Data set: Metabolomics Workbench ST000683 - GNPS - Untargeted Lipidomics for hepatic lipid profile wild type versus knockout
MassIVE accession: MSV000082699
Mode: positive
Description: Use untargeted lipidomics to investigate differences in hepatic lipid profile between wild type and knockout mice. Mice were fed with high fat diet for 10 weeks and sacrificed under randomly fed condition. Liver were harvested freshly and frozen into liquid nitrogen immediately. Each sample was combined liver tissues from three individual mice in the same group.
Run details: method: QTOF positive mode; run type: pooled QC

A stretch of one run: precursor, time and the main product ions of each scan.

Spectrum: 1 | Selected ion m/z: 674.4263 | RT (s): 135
mass,Relative
614.1787,1000
616.1761,760
638.1573,191
461.2869,52
633.4307,50
573.4217,50
553.2603,46
594.1658,46
460.2847,36
521.1434,35
557.1599,35
555.1692,30
639.4528,27
END

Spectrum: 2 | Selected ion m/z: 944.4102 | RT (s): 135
mass,Relative
944.4133,1000
638.1541,423
594.1660,61
884.6528,42
656.1646,32
521.1359,26
884.5752,25
884.4677,17
553.2420,13
688.0837,12
816.3851,11
630.1861,10
637.1676,9
688.2556,9
END

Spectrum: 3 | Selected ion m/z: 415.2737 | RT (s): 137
mass,Relative
295.1944,1000
355.2154,260
END

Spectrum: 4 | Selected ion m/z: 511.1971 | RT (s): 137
mass,Relative
511.1979,1000
184.0730,303
455.1382,211
493.3475,178
104.1086,83
185.0750,60
494.2439,54
476.2406,23
328.2925,22
451.1418,20
493.3798,19
325.2229,19
124.9996,16
453.2247,14
451.2137,14
185.0912,14
END

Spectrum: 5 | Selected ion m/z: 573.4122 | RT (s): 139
mass,Relative
573.4136,1000
453.1808,286
514.2974,105
555.3365,69
513.2214,47
317.1870,44
261.0458,44
554.3318,44
487.2915,32
104.1071,22
368.3234,16
217.0621,14
295.1896,11
471.2058,9
279.0470,7
256.9693,7
END

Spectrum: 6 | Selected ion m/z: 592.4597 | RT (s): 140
mass,Relative
295.1944,1000
551.4275,719
543.3497,294
562.3160,286
543.8324,138
59.0655,107
104.1070,100
524.3856,90
184.0702,87
534.3770,68
534.3962,57
575.2869,47
551.3978,46
314.3358,35
451.3473,21
END

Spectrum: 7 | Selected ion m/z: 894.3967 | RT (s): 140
mass,Relative
894.4022,1000
638.1597,740
616.1771,136
594.1708,94
521.1393,51
656.1716,40
546.3533,16
END

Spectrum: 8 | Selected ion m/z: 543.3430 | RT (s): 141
mass,Relative
543.3450,1000
506.3600,137
104.1072,87
513.8073,50
341.3047,42
459.2197,37
507.3645,25
506.2984,24
447.2873,17
162.9467,17
514.3118,13
240.0973,12
503.2496,11
323.2318,11
447.2306,11
504.8073,11
316.9494,10
346.0128,8
236.9850,7
184.0724,7
86.0973,7
541.6169,6
END

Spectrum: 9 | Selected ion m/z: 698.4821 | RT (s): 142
mass,Relative
524.3712,1000
698.4824,623
638.1589,114
184.0716,74
506.3599,70
594.1657,23
END

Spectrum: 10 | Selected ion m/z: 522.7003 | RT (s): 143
mass,Relative
184.0721,1000
504.3458,382
459.2178,358
500.8011,228
460.2138,223
492.2946,212
501.2889,149
491.7992,134
104.1085,97
459.2460,84
192.9606,76
339.2896,67
477.2333,66
506.3313,61
136.9294,46
506.3604,41
505.3467,41
166.0660,39
86.0997,37
342.2884,34
185.0728,33
260.9249,29
END

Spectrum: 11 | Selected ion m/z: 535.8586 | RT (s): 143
mass,Relative
535.8552,1000
525.3754,804
524.3732,682
487.2830,292
506.3556,229
184.0735,180
104.1070,170
488.2874,105
507.3693,100
487.2578,84
490.3219,84
491.3185,80
519.1671,59
488.3097,52
356.7005,52
342.3158,48
527.3709,39
488.2605,34
185.0799,33
240.1003,32
447.2692,29
195.0582,29
END

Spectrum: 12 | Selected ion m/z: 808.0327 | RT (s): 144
mass,Relative
546.3537,1000
808.0323,208
487.2797,201
547.3576,141
488.2878,40
104.1063,24
END

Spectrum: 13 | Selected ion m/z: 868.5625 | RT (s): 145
mass,Relative
546.3608,1000
810.6118,616
564.3321,535
868.5530,466
810.6282,444
850.5430,404
524.3535,382
184.0742,235
524.3738,153
586.2682,126
547.3623,121
524.3948,119
832.5115,100
816.4954,99
104.1067,88
543.3691,81
487.3004,76
END

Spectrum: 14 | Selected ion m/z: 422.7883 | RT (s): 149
mass,Relative
322.2144,1000
321.2114,722
422.7911,695
323.2245,235
282.1643,213
382.2335,148
184.0724,148
240.1017,89
192.9546,84
381.2245,74
296.0593,67
162.9438,56
112.9897,55
363.2331,54
273.1579,45
104.1065,43
224.1075,40
280.7694,33
222.0186,31
149.0311,26
118.9202,24
387.3246,24
END

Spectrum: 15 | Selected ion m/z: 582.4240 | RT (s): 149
mass,Relative
524.3697,1000
582.4240,130
184.0730,124
506.3602,105
104.1070,29
END

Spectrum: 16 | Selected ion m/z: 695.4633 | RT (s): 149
mass,Relative
554.3340,1000
695.4563,504
554.8333,410
580.5394,268
59.0626,262
104.1067,131
605.1984,71
664.2662,68
635.2020,60
262.0807,60
524.3593,32
661.2386,32
617.1821,31
562.3361,27
635.1617,27
524.3831,27
562.3118,26
END

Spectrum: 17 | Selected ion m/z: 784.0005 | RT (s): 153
mass,Relative
524.3708,1000
783.9927,339
184.0741,184
501.2963,167
501.8056,141
525.3734,107
581.2518,95
599.4991,62
482.3321,57
506.3728,54
543.3438,51
525.3973,47
724.2537,40
506.3510,40
581.2275,36
525.1721,34
104.1063,32
637.2971,30
525.3513,29
637.3104,27
725.4253,27
767.3731,24
END

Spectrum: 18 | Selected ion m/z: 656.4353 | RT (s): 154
mass,Relative
639.3121,1000
583.2488,308
582.2433,87
527.1882,61
637.3047,37
526.1836,30
638.3109,23
END

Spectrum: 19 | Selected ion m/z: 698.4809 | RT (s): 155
mass,Relative
524.3705,1000
638.3081,950
698.4810,716
582.2460,200
638.1565,169
637.3051,99
506.3611,54
581.2458,51
184.0726,50
594.1638,37
526.1824,28
521.1436,24
END

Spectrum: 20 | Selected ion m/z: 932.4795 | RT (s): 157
mass,Relative
637.3047,1000
654.3312,531
932.4819,140
581.2396,114
END

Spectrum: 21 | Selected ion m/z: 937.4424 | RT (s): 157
mass,Relative
659.2866,1000
937.4384,929
301.1406,377
END

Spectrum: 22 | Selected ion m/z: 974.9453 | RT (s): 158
mass,Relative
637.3039,1000
659.2852,772
974.9577,591
638.3068,210
654.3295,186
581.2435,129
660.2885,125
655.3290,43
966.9434,34
966.4377,28
582.2466,27
639.3171,23
640.3153,20
525.1760,20
END

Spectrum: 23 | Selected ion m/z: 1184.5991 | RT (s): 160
mass,Relative
531.2729,1000
1184.6017,564
548.2988,135
637.3018,96
397.2006,56
654.3333,29
411.1808,29
119.0855,25
END

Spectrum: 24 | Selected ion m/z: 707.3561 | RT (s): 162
mass,Relative
707.3604,1000
71.0616,163
184.0724,80
637.3303,17
690.4940,16
633.1740,15
301.1542,12
647.1790,12
679.1365,9
660.2863,9
587.4526,8
637.3068,7
677.2234,7
647.2927,7
637.2844,6
571.1826,6
562.3021,6
175.1236,6
551.3383,6
544.2098,6
429.2306,6
185.0762,6
END

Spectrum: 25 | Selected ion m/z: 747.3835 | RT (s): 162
mass,Relative
747.3860,1000
111.0916,453
687.2337,132
687.1416,80
687.4726,57
548.3464,46
659.3183,42
617.1809,33
601.1293,32
659.2729,28
687.1767,26
687.3210,26
687.4357,26
657.2922,25
656.2902,25
730.4276,18
632.1658,16
END

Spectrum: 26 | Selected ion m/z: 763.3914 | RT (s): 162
mass,Relative
763.3965,1000
127.0977,514
616.1740,217
643.3121,62
703.2418,35
703.5460,24
703.3470,23
85.0758,22
703.4630,21
110.0710,21
347.2381,13
126.1085,12
659.4270,12
125.1070,11
553.2349,11
END

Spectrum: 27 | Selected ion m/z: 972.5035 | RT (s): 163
mass,Relative
637.3044,1000
654.3304,311
638.3082,188
581.2429,122
655.3373,60
616.1740,21
END

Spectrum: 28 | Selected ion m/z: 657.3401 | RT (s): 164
mass,Relative
640.3101,1000
616.1762,370
657.3466,327
584.2520,237
527.1879,66
583.2531,63
301.1425,61
127.0984,57
528.1913,46
379.2808,44
640.3582,39
638.3160,35
526.1875,22
END

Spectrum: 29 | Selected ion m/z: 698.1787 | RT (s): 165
mass,Relative
638.1575,1000
698.1782,588
638.3098,549
594.1677,203
582.2478,132
521.1372,110
637.2991,65
524.3726,52
656.1802,35
581.2452,29
656.1530,23
END

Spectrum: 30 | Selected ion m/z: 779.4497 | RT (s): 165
mass,Relative
143.1536,1000
617.1790,399
659.2925,199
675.2360,159
762.4012,124
719.2151,123
617.2036,105
719.2916,85
719.4399,76
717.3408,66
616.1843,50
675.1983,46
616.1436,35
719.3201,28
718.3713,28
142.1304,28
675.2808,28
143.1160,27
143.1754,21
END

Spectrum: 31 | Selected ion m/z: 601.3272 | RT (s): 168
mass,Relative
601.3269,1000
71.0615,287
592.9322,66
133.0858,39
89.0618,32
177.1122,28
541.3119,22
481.3055,21
592.9047,19
584.4293,19
593.4254,16
481.2177,16
416.2608,15
221.1331,14
323.1516,14
584.3815,13
265.1646,12
199.1224,9
557.1433,8
541.3524,8
533.2781,8
505.2450,7
END

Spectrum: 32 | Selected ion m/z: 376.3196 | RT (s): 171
mass,Relative
341.3010,1000
359.3100,649
267.2631,207
341.2266,175
293.2155,171
265.2526,146
133.0633,115
256.9661,112
81.0708,108
359.3324,84
266.2581,81
339.2827,73
316.1703,71
285.2728,67
84.0878,64
359.2254,57
341.2027,55
67.0545,41
359.2428,38
88.1134,37
223.1265,30
83.0897,27
END

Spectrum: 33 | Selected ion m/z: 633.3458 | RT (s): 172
mass,Relative
633.3430,1000
616.1796,715
571.1759,287
498.1506,156
615.1582,57
560.1443,53
615.1810,47
555.1390,33
557.1719,32
59.0618,31
103.0874,29
573.1694,20
555.1682,20
557.1538,19
102.1271,18
573.3167,17
556.1691,16
618.1511,15
573.1384,15
END

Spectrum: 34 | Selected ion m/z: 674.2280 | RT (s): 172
mass,Relative
616.1746,1000
614.1833,695
674.2298,270
557.1702,48
184.0726,25
555.1666,24
END

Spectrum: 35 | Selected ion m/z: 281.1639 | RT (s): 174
mass,Relative
151.0282,1000
150.0257,936
149.0225,592
281.1645,249
207.0881,178
206.0882,86
122.0331,54
123.0330,43
121.0280,39
160.9996,36
205.0846,31
239.1467,22
253.1745,20
END

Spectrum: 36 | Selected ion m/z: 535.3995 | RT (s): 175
mass,Relative
535.4005,1000
526.8869,171
177.1070,106
475.3003,104
89.0602,100
357.3325,75
414.9537,65
119.0849,56
313.3007,56
309.1880,56
518.2264,54
59.0627,49
133.0858,46
475.1570,35
414.9845,32
177.1251,32
238.1647,31
155.1043,10
END

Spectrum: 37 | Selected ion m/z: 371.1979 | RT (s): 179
mass,Relative
59.0623,1000
355.0722,542
266.9998,373
354.3022,290
88.1139,287
354.3419,263
197.1019,260
129.0538,219
353.3087,146
157.0974,138
311.0395,121
111.0435,113
259.1850,108
147.0660,107
281.0573,104
268.9792,87
228.1213,84
311.0617,77
294.0114,75
293.0254,74
213.0694,61
179.0887,60
END

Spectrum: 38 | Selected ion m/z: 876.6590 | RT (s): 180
mass,Relative
876.6619,1000
577.5188,189
603.5320,105
859.6381,77
575.5074,10
576.5111,9
579.5225,9
133.0850,8
177.1115,7
602.5123,6
635.3879,6
313.3146,6
357.3358,6
END

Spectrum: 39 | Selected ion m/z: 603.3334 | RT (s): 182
mass,Relative
603.3338,1000
435.1677,153
59.0629,40
229.0000,26
545.2838,25
542.2255,18
559.1500,12
481.0046,7
183.0409,6
585.3775,6
543.4045,6
325.1725,6
325.2743,6
586.3497,5
585.4132,5
440.3457,5
END

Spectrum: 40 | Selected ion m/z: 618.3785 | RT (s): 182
mass,Relative
618.3773,1000
88.1124,261
559.1663,200
435.1723,40
531.2751,31
411.1776,25
500.1700,19
545.2864,19
477.3654,19
499.1469,18
397.2080,17
558.1752,17
557.1743,15
184.0714,14
558.1539,13
616.1954,13
229.0019,12
END

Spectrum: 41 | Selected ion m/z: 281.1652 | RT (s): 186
mass,Relative
151.0280,1000
150.0255,936
149.0227,589
281.1658,290
207.0906,211
206.0879,72
121.0286,45
205.0876,38
122.0303,38
123.0314,21
END

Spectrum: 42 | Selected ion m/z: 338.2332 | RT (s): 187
mass,Relative
59.0628,1000
60.0833,250
60.0653,205
321.2714,100
280.0966,73
321.1627,67
255.1550,54
296.2004,53
236.1320,44
149.0209,43
279.0927,36
209.1302,29
280.1642,29
237.1198,28
101.0636,26
296.2582,25
255.1675,23
254.1946,23
END

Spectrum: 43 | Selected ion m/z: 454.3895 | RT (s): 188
mass,Relative
454.3900,1000
413.2650,914
395.3155,118
301.1394,43
85.0299,42
436.2808,24
419.3525,23
311.2950,20
419.3308,20
END

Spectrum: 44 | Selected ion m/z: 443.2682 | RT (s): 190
mass,Relative
323.2261,1000
443.2666,545
309.2083,542
383.2470,260
341.2340,29
END

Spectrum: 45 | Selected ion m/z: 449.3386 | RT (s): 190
mass,Relative
449.3356,1000
367.2816,874
59.0616,454
389.2603,340
315.2230,82
104.9902,65
243.0165,64
393.0654,57
307.2487,53
417.1581,47
408.3474,47
389.2310,34
414.3171,29
407.2763,23
431.2220,18
END

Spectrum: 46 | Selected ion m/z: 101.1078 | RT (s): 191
mass,Relative
101.1093,1000
59.0630,403
60.0486,104
83.0498,14
END

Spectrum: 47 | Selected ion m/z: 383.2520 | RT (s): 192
mass,Relative
323.2263,1000
383.2532,563
301.1416,47
324.2290,25
END

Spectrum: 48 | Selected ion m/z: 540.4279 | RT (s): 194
mass,Relative
540.4271,1000
523.3946,739
253.1076,446
191.1064,272
165.0934,134
235.0980,131
271.1161,129
211.0957,79
149.0992,59
505.3981,54
193.0920,50
480.2164,41
209.1122,41
481.2066,38
217.0834,32
505.0906,30
189.0900,30
165.0826,27
207.0999,27
523.3320,25
522.4184,25
489.0585,24
END

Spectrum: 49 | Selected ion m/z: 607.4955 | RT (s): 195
mass,Relative
323.2250,1000
607.5007,959
301.1403,544
329.2444,383
431.3942,72
329.1663,30
END

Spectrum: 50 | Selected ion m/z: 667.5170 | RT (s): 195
mass,Relative
667.5190,1000
323.2253,205
607.4977,200
309.2104,158
383.2477,42
301.1437,7
341.2317,6
649.4233,6
365.2436,5
665.3776,5
649.4866,5
END

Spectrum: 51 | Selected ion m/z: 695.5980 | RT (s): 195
mass,Relative
351.3075,1000
695.5956,355
580.5361,290
350.3035,108
59.0619,32
636.1613,30
677.4611,25
329.2385,23
329.2582,22
END

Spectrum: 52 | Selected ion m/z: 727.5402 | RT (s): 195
mass,Relative
667.5187,1000
443.2659,192
607.5002,140
309.2111,114
727.5374,107
323.2287,93
383.2490,54
END

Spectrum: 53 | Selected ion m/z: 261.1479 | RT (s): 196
mass,Relative
98.9749,1000
201.0261,407
159.0307,344
140.0010,238
158.9873,181
244.1342,135
244.1899,135
160.0436,109
201.0683,102
123.0765,96
95.0868,84
201.0537,81
200.0683,81
142.0336,68
225.0180,43
141.0052,34
END

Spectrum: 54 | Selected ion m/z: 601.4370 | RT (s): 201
mass,Relative
601.4351,1000
481.2135,125
413.3187,112
525.3716,49
543.3824,48
59.0627,44
336.2912,18
541.1478,13
541.2249,13
541.3306,11
543.4268,11
481.3042,10
499.2440,10
415.2455,10
454.3542,10
541.2963,9
261.0386,9
566.4293,9
542.3333,8
323.1328,8
149.0693,7
542.3109,7
END

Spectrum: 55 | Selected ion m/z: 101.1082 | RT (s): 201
mass,Relative
101.1080,1000
59.0626,499
60.0484,160
55.0576,25
84.0822,17
60.0834,13
END

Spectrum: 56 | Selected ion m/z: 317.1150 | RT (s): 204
mass,Relative
317.1153,1000
256.9665,226
282.2470,101
102.0922,46
197.1003,34
196.9226,31
88.1146,26
59.0637,25
233.1433,25
98.9766,21
136.9290,19
233.1974,12
END

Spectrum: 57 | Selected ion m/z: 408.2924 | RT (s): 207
mass,Relative
149.0229,1000
391.2846,443
167.0333,114
279.1578,68
408.2947,61
71.0875,24
261.1450,21
END

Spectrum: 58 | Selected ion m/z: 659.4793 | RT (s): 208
mass,Relative
659.4813,1000
650.9700,99
651.4724,49
133.0863,47
177.1125,35
89.0618,25
349.2377,21
221.1406,21
618.1840,16
301.1434,16
618.1647,13
516.3085,13
397.2529,13
309.1931,12
265.1686,11
377.8082,11
606.9430,9
385.3681,9
129.1044,8
518.4130,8
333.7870,8
85.1046,8
END

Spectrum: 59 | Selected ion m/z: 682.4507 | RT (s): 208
mass,Relative
665.3372,1000
673.9857,716
665.4677,479
622.1913,456
665.3813,409
531.2861,325
237.1660,318
119.0823,243
531.2607,222
622.1588,176
665.4364,149
133.0843,140
59.0625,126
531.3076,111
177.1122,107
441.1964,101
221.1343,100
647.4597,98
133.0630,96
592.1726,94
411.1882,78
680.2900,75
END

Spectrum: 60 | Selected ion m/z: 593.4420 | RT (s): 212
mass,Relative
593.4402,1000
584.9280,162
585.4282,71
133.0856,51
177.1118,39
89.0605,29
221.1360,24
458.7912,22
576.3636,18
450.2747,15
385.3658,15
341.3362,15
265.1650,11
576.4087,11
397.2458,8
575.4741,8
576.9175,8
459.2798,8
353.2154,7
413.2743,7
591.3661,7
533.2994,6
END
